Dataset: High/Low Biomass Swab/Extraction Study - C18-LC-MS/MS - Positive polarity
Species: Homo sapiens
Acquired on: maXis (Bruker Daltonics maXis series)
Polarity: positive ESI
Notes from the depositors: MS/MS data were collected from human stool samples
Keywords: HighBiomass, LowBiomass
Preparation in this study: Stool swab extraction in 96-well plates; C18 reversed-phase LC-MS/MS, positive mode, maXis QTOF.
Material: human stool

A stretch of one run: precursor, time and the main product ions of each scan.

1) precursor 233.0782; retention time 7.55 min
172.097 100
233.077 63
87.044 54
173.103 31
86.063 24
157.856 22
149.942 21
175.110 21
117.957 18
130.085 17
176.988 13
191.128 11

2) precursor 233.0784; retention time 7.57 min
233.078 100
87.045 90
187.082 46
173.098 45
86.057 43
172.097 36
174.052 36
125.093 34
116.075 33
186.050 33
214.113 24
215.144 22
125.162 7

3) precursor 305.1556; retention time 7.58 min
305.157 100
163.001 71
209.113 50
285.275 50
201.089 48
135.117 43
190.894 43
303.132 43
221.096 37
249.124 33
160.992 26
238.071 22

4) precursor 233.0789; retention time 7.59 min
233.075 100
172.096 91
158.101 44
130.083 43
118.972 42
173.098 42
189.097 42
175.115 38
87.045 37
187.087 35
216.134 33
148.083 32
172.137 31
217.126 30

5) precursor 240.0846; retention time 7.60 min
172.095 100
85.099 62
158.082 46
193.004 44
179.137 40
87.049 31
110.107 31
157.090 30
184.215 29
138.164 4

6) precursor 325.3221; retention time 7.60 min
325.320 100
285.279 74
303.291 53
180.187 52
177.152 50
103.072 50
137.002 48
183.049 44
323.134 42
133.086 41
283.170 40
286.301 40
190.842 39
182.984 36

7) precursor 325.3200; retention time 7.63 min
325.321 100
285.282 71
267.267 60
286.280 58
85.950 48
136.075 42
81.071 42
285.758 38
279.265 37
303.298 37
307.279 34
103.074 33
167.152 32
323.314 32

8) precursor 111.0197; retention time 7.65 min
97.028 100
79.997 89

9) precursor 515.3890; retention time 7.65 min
515.388 100
212.087 26
458.204 26
144.039 25
124.087 24
512.847 24
202.125 23
89.064 22
258.067 20
231.972 19
379.105 19
197.209 19
288.018 19
401.212 17

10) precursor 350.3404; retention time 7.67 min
350.340 100
212.925 30
155.111 23
225.206 22
233.085 21
184.169 19
84.081 19
185.164 19
308.257 19
95.886 18
211.182 18
212.029 18
292.264 18
291.198 17

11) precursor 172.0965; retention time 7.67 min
114.096 100
172.094 98
109.104 62
138.835 47
88.079 39
128.074 38
117.910 37
112.060 32
86.067 14
153.959 9

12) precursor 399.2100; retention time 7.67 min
254.102 100
399.210 96
124.072 54
172.137 54
278.137 54
120.083 49
333.163 47
158.076 45
367.329 45
240.072 40
243.070 36
382.344 36
172.090 34
235.239 34

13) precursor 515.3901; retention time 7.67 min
515.383 100
123.890 97
226.970 77
320.188 65
158.970 63
147.119 60
503.289 60
302.945 59
147.052 58
268.119 58
513.406 51
388.817 50
288.116 49
400.218 49

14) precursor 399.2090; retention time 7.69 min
399.211 100
361.167 86
397.336 70
365.278 65
341.217 64
184.893 63
144.990 60
365.153 57
315.153 55
289.112 53
383.072 51
172.092 48
359.213 46
185.123 45

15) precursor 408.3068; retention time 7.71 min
221.179 100
250.178 40
266.170 27
108.043 26
406.330 24
165.127 23
178.126 22
219.164 21
254.100 20
111.142 19
222.179 19
264.262 18
236.162 18
111.117 17

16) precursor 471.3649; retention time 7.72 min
471.364 100
469.377 58
362.336 39
239.072 30
357.260 30
225.078 28
237.097 28
333.164 27
240.091 27
136.075 26
141.029 26
281.162 26
140.030 25
469.344 25

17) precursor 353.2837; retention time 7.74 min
353.281 100
331.301 97
351.336 52
351.248 41
113.077 40
351.291 34
254.103 30
337.339 29
313.302 29
314.310 27
331.185 27
310.329 26
320.266 26
325.195 26

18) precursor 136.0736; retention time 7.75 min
136.075 100
110.581 33
117.746 33
117.968 27
97.456 3

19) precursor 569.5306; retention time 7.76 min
569.529 100
331.311 7
113.100 6
338.113 6
135.918 6
551.902 5
316.202 5
506.080 5
552.526 5
218.957 5
304.192 5
184.888 5
553.519 5
299.236 5

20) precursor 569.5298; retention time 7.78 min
569.530 100
337.102 25
311.380 14
566.878 13
239.238 12
203.030 12
550.623 12
124.059 11
367.241 11
436.271 10
365.130 10
315.191 9
509.314 9
566.145 9

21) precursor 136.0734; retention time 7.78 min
136.074 100
118.065 21
94.065 19

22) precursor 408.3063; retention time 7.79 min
221.177 100
250.180 76
406.328 57
362.303 30
266.170 26
222.176 21
408.312 18
251.181 17
150.086 16
178.122 14
164.106 14
167.077 14
179.133 14
220.166 14

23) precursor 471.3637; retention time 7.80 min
471.360 100
318.153 15
469.380 14
469.335 13
139.074 13
209.150 13
313.208 13
245.108 12
311.195 12
382.780 12
161.062 12
274.185 12
220.021 11
407.301 11

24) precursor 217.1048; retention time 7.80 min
217.105 100
158.087 17
144.101 15
82.945 14
199.098 14
156.996 13
153.939 11
191.078 10
145.067 9
158.993 9
200.120 5
189.075 5
112.071 3
120.087 1

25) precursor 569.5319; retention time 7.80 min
569.531 100
337.099 21
317.246 14
351.256 14
566.893 13
183.121 13
111.121 11
131.073 11
246.236 11
254.103 11
539.507 11
228.017 11
458.528 11
123.115 10

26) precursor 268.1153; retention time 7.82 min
186.113 100
268.116 92
247.169 23
172.098 20
90.922 19
211.202 19
200.129 18
101.063 18
221.093 18
97.099 17
177.121 17
228.116 17
265.116 16
253.131 16

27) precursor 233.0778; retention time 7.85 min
233.077 100
172.098 72
87.043 46
186.115 44
88.046 30
130.087 29
115.962 28
173.095 28
216.148 28
175.071 28
191.114 26
86.057 21
162.058 15
172.048 11

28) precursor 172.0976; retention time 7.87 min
135.084 100
172.094 53
87.047 50

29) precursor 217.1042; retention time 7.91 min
217.103 100
113.960 24
110.094 21
177.107 20
149.108 18
202.071 18
174.064 16
150.108 14
90.976 13
151.081 13
106.909 2

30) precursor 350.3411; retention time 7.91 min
350.341 100
114.096 33
304.258 29
168.166 25
181.037 24
172.097 24
322.123 24
268.151 22
154.156 22
272.151 21
315.297 21
183.146 20
238.246 20
122.071 19

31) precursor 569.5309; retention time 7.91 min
337.103 100
569.530 66
404.309 38
469.388 38
96.089 38
254.103 36
172.096 33
499.220 33
349.281 31
554.483 31
340.112 31
436.179 29
472.080 29
197.072 29

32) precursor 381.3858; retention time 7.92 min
338.339 100
344.818 49
111.120 39
381.381 38
199.002 34
167.139 32
172.101 31
185.164 30
245.086 30
208.162 27
99.955 27
313.204 25
321.313 25
125.133 25

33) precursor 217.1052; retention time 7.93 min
217.104 100
201.120 24
80.949 22
157.073 17
200.070 17
172.090 16
158.082 16
158.887 14
200.100 14
113.964 11
173.810 7

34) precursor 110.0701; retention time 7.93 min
110.074 100
79.972 67
88.001 41

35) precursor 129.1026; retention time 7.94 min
129.102 100
112.039 50
107.055 46
84.093 41
118.968 35
110.899 13

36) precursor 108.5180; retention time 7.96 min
98.515 100
84.102 8

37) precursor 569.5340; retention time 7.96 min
569.538 100
337.106 93
337.379 48
304.136 42
226.958 42
301.099 40
311.145 39
451.137 37
455.200 37
134.056 36
346.178 35
185.895 35
243.119 35
566.282 35

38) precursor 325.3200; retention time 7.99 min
325.319 100
285.279 69
213.112 61
323.291 55
165.161 50
184.888 49
99.080 44
267.273 44
135.124 43
323.148 29
281.152 25
285.684 23
284.352 19
309.167 19

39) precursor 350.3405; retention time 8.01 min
350.343 100
136.073 88
291.246 81
306.318 71
289.163 70
112.077 68
235.169 61
164.140 59
149.133 55
308.325 55
324.081 54
266.186 49
315.192 46
294.315 44

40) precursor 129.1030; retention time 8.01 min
129.104 100
83.012 60
111.117 17

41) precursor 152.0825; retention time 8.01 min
152.080 100
124.085 61
133.077 44
93.050 36
133.985 33

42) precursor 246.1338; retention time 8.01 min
124.087 100
186.112 91
212.139 64
221.155 46
162.958 45
130.087 45
229.130 44
124.043 40
228.125 40
160.909 36
194.136 34
162.907 33
161.017 32
169.093 32

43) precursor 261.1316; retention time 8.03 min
261.134 100
87.047 21
149.108 19
188.078 16
259.119 16
201.112 15
184.094 15
203.124 14
232.145 14
244.165 2

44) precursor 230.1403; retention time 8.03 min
172.096 100
124.087 90
120.967 74
171.173 62
230.140 61
87.043 60
162.996 55
211.127 40
214.119 40

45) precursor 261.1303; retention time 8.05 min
261.130 100
177.118 12
138.065 11
129.075 10
198.125 10
160.100 10
219.988 9
259.113 9
219.149 8
132.074 8
149.016 8
186.109 8
177.081 7
161.840 1

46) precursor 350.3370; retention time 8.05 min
350.341 100
123.119 27
233.948 26
172.095 26
97.093 25
171.173 23
209.086 22
218.858 22
182.095 21
196.205 21
187.128 20
264.169 19
321.324 19
128.144 18

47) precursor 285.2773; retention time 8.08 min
266.127 100
145.124 86
137.095 82
237.054 76
150.137 75
95.084 72
157.073 68
168.032 68
210.088 66
267.159 62
270.099 62
248.246 61
163.146 59
188.138 58

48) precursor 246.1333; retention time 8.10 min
172.097 100
124.086 82
186.113 82
175.985 52
185.987 48
191.136 46
204.128 46
132.985 42
160.906 42
227.180 41
101.059 41
125.082 40
188.084 40
111.067 37

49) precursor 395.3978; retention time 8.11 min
254.102 100
111.111 41
170.168 41
295.103 41
251.180 40
309.206 39
393.386 39
238.255 37
149.023 36
97.103 35
393.193 32
210.186 31
157.016 29
268.112 29

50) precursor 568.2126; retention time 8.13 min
172.094 100
337.105 87
254.103 76
217.023 66
231.107 66
235.129 66
133.086 58
565.328 56
551.529 55
426.284 54
522.074 54
513.127 53
388.316 51
553.431 49

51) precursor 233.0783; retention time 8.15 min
233.081 100
172.098 81
158.079 58
87.042 52
206.124 33
81.078 30
191.128 28
130.092 27
88.051 25
164.117 23
175.042 21
136.089 20
198.092 20
173.067 19

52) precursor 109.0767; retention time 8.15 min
109.075 100
98.513 17

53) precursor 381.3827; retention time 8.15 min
338.343 100
381.382 85
172.098 60
341.327 60
278.097 58
137.133 57
156.132 54
310.143 54
128.110 53
379.365 53
282.143 48
379.101 47
141.107 46
344.032 44

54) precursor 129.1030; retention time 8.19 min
129.102 100
117.011 26

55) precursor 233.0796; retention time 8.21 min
172.098 100
233.080 65
173.121 19
162.083 18
190.902 18
174.096 17
176.098 15
173.100 15
193.062 14
158.089 14
135.864 13
173.077 13
87.041 13
214.095 12

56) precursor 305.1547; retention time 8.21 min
305.154 100
214.122 24
207.119 23
102.093 22
172.100 20
303.142 18
91.052 17
190.098 17
244.103 17
264.243 16
288.146 16
251.193 16
287.151 16
285.103 15

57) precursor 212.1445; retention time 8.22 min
212.147 100
152.073 40
130.086 32
149.064 31
111.113 26
153.094 25
191.166 23
101.073 20
105.037 20
93.057 19
105.069 9

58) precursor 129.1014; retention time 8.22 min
129.102 100
129.150 80
129.066 48
128.020 35
128.142 34
128.045 24

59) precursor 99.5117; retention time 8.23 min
97.012 100
88.004 43
97.027 26

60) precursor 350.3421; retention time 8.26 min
350.340 100
187.090 33
90.976 29
322.330 28
309.276 26
152.095 25
151.150 24
273.215 24
332.159 21
333.196 21
77.002 21
285.023 19
307.272 18
226.955 17

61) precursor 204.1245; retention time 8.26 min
101.058 100
108.060 96
163.125 91
178.101 86
163.100 79
144.106 66
160.105 63
162.907 55

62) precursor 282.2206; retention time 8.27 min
282.219 100
186.108 31
247.244 22
98.065 20
225.215 19
97.100 19
225.090 19
183.208 19
107.084 18
167.106 18
262.108 17
183.132 17
265.006 17
211.133 17

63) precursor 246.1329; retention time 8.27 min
203.099 100
221.152 97
149.984 79
164.079 75
172.105 66
187.115 65
188.124 61
202.094 60
229.129 56
124.088 51
225.932 43
204.097 39
186.113 36
246.131 35

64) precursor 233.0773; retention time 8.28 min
87.047 100
172.100 95
233.076 66
209.072 36
175.079 31
145.084 30
174.101 27
96.921 25
175.110 23
151.943 21
214.142 21
130.087 20
191.098 16
158.086 8

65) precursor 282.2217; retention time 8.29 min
282.222 100
101.065 57
213.183 46
254.132 42
239.130 41
225.144 40
238.977 38
240.961 38
164.069 37
81.017 35
200.128 35
167.144 35
262.832 34
80.945 33

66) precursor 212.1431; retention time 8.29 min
212.143 100
161.964 35
130.083 29
172.975 29
153.099 28
170.194 25
107.047 25
170.098 22
171.092 22
86.863 19
149.057 19
172.105 17
196.116 16

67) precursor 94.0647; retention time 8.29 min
94.064 100
94.088 35
94.273 16

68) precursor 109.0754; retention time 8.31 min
109.076 100
95.589 16

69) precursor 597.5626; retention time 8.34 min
597.562 100
166.100 19
580.551 16
139.151 16
595.485 15
427.289 14
357.158 14
193.065 14
169.171 13
343.314 13
131.091 13
199.120 13
342.161 13
200.863 12

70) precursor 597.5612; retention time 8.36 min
597.566 100
580.378 28
365.127 26
361.152 19
415.329 19
301.144 18
525.231 16
101.037 16
263.051 14
223.078 14
292.248 14
172.092 14
200.863 14
184.885 14

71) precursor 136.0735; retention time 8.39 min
136.073 100
117.957 14

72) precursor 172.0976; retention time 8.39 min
172.094 100
128.083 88
87.045 66
111.063 58
113.111 55
92.040 43
128.140 17

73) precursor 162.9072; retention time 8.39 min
162.907 100
118.968 54
102.089 53

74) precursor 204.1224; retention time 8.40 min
204.119 100
164.089 78
101.059 60
162.104 59
190.120 55
162.915 53
187.098 43
130.089 41
176.119 36
122.096 35
186.079 19
163.097 17

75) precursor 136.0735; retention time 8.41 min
136.075 100
103.953 29
95.059 23
127.059 22
118.972 21
109.077 17

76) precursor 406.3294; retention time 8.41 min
406.329 100
354.904 25
265.255 24
179.039 23
254.887 20
109.075 20
138.124 20
234.225 18
337.102 18
267.195 18
363.207 18
173.077 17
221.170 17
225.081 17

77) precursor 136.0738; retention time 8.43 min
136.076 100
117.957 28

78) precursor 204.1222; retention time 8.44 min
204.122 100
130.087 55
148.095 49
101.061 42
131.089 38
121.050 36
133.082 33
105.047 31
139.988 27
162.907 26
164.092 26
188.084 26
163.095 24
144.104 24

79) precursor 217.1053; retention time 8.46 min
217.105 100
177.121 30
174.107 29
90.980 27
101.059 25
150.105 24
156.991 22
158.054 22
158.084 19
149.103 17
144.085 16
80.944 9
208.776 9

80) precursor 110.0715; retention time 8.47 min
110.071 100
82.905 36
87.002 26

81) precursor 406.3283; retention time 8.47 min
406.329 100
136.075 48
306.245 39
184.075 37
341.232 37
111.113 35
133.091 35
378.351 35
325.142 33
143.129 32
148.997 28
325.170 27
250.186 27
360.328 27

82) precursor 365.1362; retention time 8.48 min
365.135 100
177.126 18
224.079 17
142.020 17
254.096 14
146.912 13
158.972 13
253.210 13
363.214 12
322.312 10
350.170 10
320.124 10
267.267 10
213.107 9

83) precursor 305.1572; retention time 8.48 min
305.157 100
261.101 37
207.123 36
187.090 34
151.108 31
135.117 30
199.171 29
166.092 27
116.047 25
193.153 25
263.190 24
107.969 23
194.077 23
167.085 22

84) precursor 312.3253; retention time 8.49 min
312.327 100
295.280 29
266.857 28
111.083 27
264.162 25
163.143 23
289.274 21
226.156 21
229.117 20
90.975 19
233.191 18
209.112 18
181.085 16
270.073 14

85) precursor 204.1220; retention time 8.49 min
162.903 100
158.807 86
130.087 59
188.113 59
177.097 56
163.085 44
161.975 24

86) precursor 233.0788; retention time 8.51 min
233.077 100
172.097 91
87.045 27
179.105 26
134.920 21
130.083 20
115.964 19
173.101 19
152.104 19
112.079 18
175.102 18
190.897 18
208.911 18
187.098 17

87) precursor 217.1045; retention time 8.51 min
217.104 100
141.098 30
201.122 29
90.976 28
183.084 24
137.102 24
187.027 23
175.099 23
199.072 23
101.057 20
112.077 20
95.068 19
159.083 17
161.108 17

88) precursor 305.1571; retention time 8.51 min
305.159 100
303.204 24
169.093 19
119.052 18
200.103 18
284.211 16
286.279 16
205.155 15
200.129 15
213.163 14
177.028 13
289.176 13
207.122 13
262.156 12

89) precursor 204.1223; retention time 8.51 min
204.122 100
130.083 36
87.043 29
131.062 28
175.811 25
163.100 23
111.115 22
177.102 21
113.034 20
162.907 20
164.079 19
175.123 18
136.089 18
178.101 16

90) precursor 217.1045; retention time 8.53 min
217.104 100
198.125 17
174.104 16
159.085 16
177.041 14
158.082 13
200.084 11
174.952 11
177.110 11
183.111 11
201.083 10
112.073 10
181.074 8
125.077 5

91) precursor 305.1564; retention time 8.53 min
305.155 100
273.149 15
238.087 14
244.119 14
281.112 13
167.047 12
113.058 11
256.967 11
162.932 11
169.049 11
249.124 11
226.171 10
258.112 10
191.125 10
